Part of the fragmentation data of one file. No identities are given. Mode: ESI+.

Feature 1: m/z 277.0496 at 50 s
165.0695(4), 193.0646(5), 194.0725(1), 205.0646(5), 221.0596(16), 222.0672(1), 249.0545(46), 250.0622(20), 277.0494(100)

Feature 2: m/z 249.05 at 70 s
165.0694(11), 176.0626(2), 177.0697(2), 193.0646(11), 194.0721(9), 221.0596(100), 222.0670(11), 233.0602(3)

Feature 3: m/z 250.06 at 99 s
165.0695(13), 177.0692(5), 193.0645(12), 194.0721(10), 221.0594(100), 222.0672(10), 233.0593(2), 250.0620(4)

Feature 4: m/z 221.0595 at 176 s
165.0694(100), 166.0772(4), 177.0697(6), 193.0644(81), 194.0722(53), 207.0436(3), 211.0748(2), 221.0594(46)

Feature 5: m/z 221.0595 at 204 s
165.0695(100), 166.0772(5), 177.0695(6), 193.0645(79), 194.0723(58), 205.0646(2), 207.0437(4), 221.0594(12)

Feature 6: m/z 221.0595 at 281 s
165.0695(100), 166.0770(4), 177.0694(6), 193.0645(78), 194.0722(54), 205.0647(3), 207.0439(3), 209.0593(2), 221.0594(46)

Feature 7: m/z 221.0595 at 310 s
165.0695(100), 166.0775(4), 177.0695(5), 193.0645(81), 194.0723(62), 205.0655(3), 207.0438(4), 209.0600(2), 211.0755(3), 221.0593(13)

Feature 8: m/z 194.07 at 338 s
66.0182(3), 136.9505(4), 151.0466(3), 153.9577(5), 165.0694(67), 166.0773(100), 166.1397(5), 181.9348(3), 194.0711(4)

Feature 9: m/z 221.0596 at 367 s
165.0694(100), 166.0772(4), 177.0695(6), 193.0644(77), 194.0721(57), 205.0638(2), 207.0432(3), 221.0594(53)

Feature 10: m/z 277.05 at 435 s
165.0695(3), 193.0645(4), 194.0723(3), 205.0645(4), 221.0595(20), 222.0672(3), 249.0545(34), 250.0622(61), 277.0494(100)

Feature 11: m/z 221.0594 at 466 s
165.0694(100), 166.0773(4), 177.0696(7), 193.0644(79), 194.0722(53), 205.0636(2), 207.0441(3), 209.0597(2), 211.0758(2), 221.0593(49)

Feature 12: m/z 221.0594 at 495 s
165.0694(100), 166.0771(5), 177.0698(6), 193.0644(80), 194.0722(62), 198.8973(3), 207.0437(4), 209.0585(3), 221.0593(12)

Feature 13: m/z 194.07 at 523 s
55.0488(4), 61.9952(4), 63.0711(4), 136.8219(4), 154.1882(4), 158.9842(4), 165.0694(71), 166.0772(100), 174.0802(4), 184.1488(6)

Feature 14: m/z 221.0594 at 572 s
165.0694(100), 166.0773(4), 177.0694(6), 193.0644(77), 194.0721(52), 198.8154(2), 205.0641(3), 207.0444(4), 211.0749(3), 221.0594(48)

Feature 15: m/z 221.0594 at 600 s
165.0695(100), 166.0773(5), 177.0695(6), 193.0644(82), 194.0723(60), 198.8969(4), 207.0437(4), 221.0593(12)

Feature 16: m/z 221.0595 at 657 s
165.0694(100), 166.0771(5), 177.0694(7), 193.0643(79), 194.0721(57), 198.8979(5), 205.0647(3), 207.0435(4), 221.0594(57)

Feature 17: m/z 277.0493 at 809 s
165.0694(3), 193.0644(5), 194.0723(1), 205.0644(6), 221.0593(17), 222.0670(1), 249.0542(46), 250.0620(25), 277.0491(100)

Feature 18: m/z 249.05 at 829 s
165.0694(12), 177.0692(4), 193.0645(9), 194.0723(9), 198.8962(5), 221.0593(100), 222.0674(10), 233.0599(3)

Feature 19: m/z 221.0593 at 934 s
165.0694(100), 166.0772(6), 177.0697(6), 193.0643(78), 194.0721(52), 207.0433(4), 211.0753(2), 221.0592(47)

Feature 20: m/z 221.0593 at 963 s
165.0694(100), 166.0774(4), 177.0694(7), 193.0644(83), 194.0721(63), 198.9023(3), 205.0644(3), 207.0439(5), 211.0750(3), 221.0592(13)

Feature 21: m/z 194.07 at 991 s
54.0719(4), 92.0002(4), 105.0765(4), 110.9911(4), 125.0744(5), 136.9674(4), 151.8456(4), 155.9754(4), 165.0694(67), 166.0772(100)

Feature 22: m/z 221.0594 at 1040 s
165.0694(100), 166.0770(4), 177.0694(7), 193.0644(80), 194.0722(55), 205.0640(2), 207.0438(3), 221.0593(47)

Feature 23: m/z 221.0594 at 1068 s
165.0694(100), 166.0770(5), 177.0695(5), 193.0644(82), 194.0721(60), 198.9044(3), 207.0439(4), 209.0597(3), 221.0593(12)

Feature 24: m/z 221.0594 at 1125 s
165.0694(100), 166.0774(4), 177.0694(6), 193.0644(79), 194.0721(56), 198.9052(4), 205.0655(2), 207.0436(3), 221.0593(55)

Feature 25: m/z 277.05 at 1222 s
165.0695(3), 193.0645(3), 194.0723(3), 205.0645(4), 221.0595(20), 222.0672(3), 249.0545(33), 250.0622(59), 277.0494(100)

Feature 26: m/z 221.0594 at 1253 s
165.0694(100), 166.0770(5), 177.0695(7), 193.0643(80), 194.0721(54), 205.0648(4), 207.0430(3), 209.0584(3), 211.0750(3), 221.0593(48)

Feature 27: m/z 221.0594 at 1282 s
165.0694(100), 166.0771(5), 177.0694(7), 193.0643(84), 194.0721(62), 205.0639(3), 207.0435(4), 211.0760(3), 221.0592(13)

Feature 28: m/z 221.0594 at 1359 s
165.0694(100), 166.0773(5), 177.0695(7), 193.0643(86), 194.0721(55), 205.0646(2), 207.0438(3), 209.0597(3), 221.0593(51)

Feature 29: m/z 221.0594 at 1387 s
165.0693(100), 166.0772(6), 177.0694(6), 193.0643(81), 194.0721(61), 196.2229(2), 205.0639(2), 207.0435(5), 221.0592(12)

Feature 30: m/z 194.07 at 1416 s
62.0386(5), 70.9206(5), 84.9218(4), 92.9958(5), 125.9504(6), 131.1698(4), 147.9200(6), 155.0587(5), 165.0694(69), 166.0773(100)

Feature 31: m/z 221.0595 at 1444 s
165.0693(100), 166.0770(4), 177.0697(6), 193.0643(75), 194.0721(54), 198.9078(2), 207.0438(4), 221.0592(55)

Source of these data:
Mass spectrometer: LTQ Orbitrap
Extract: 75% methanol with 0.1% formic acid
Run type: standard
Material: polyphenol standard compound
Project: MSn study of polyphenol standards
Tags: Reference compounds, Standards, Polyphenols, Flavonoids, MSn fragmentation, Spectral trees
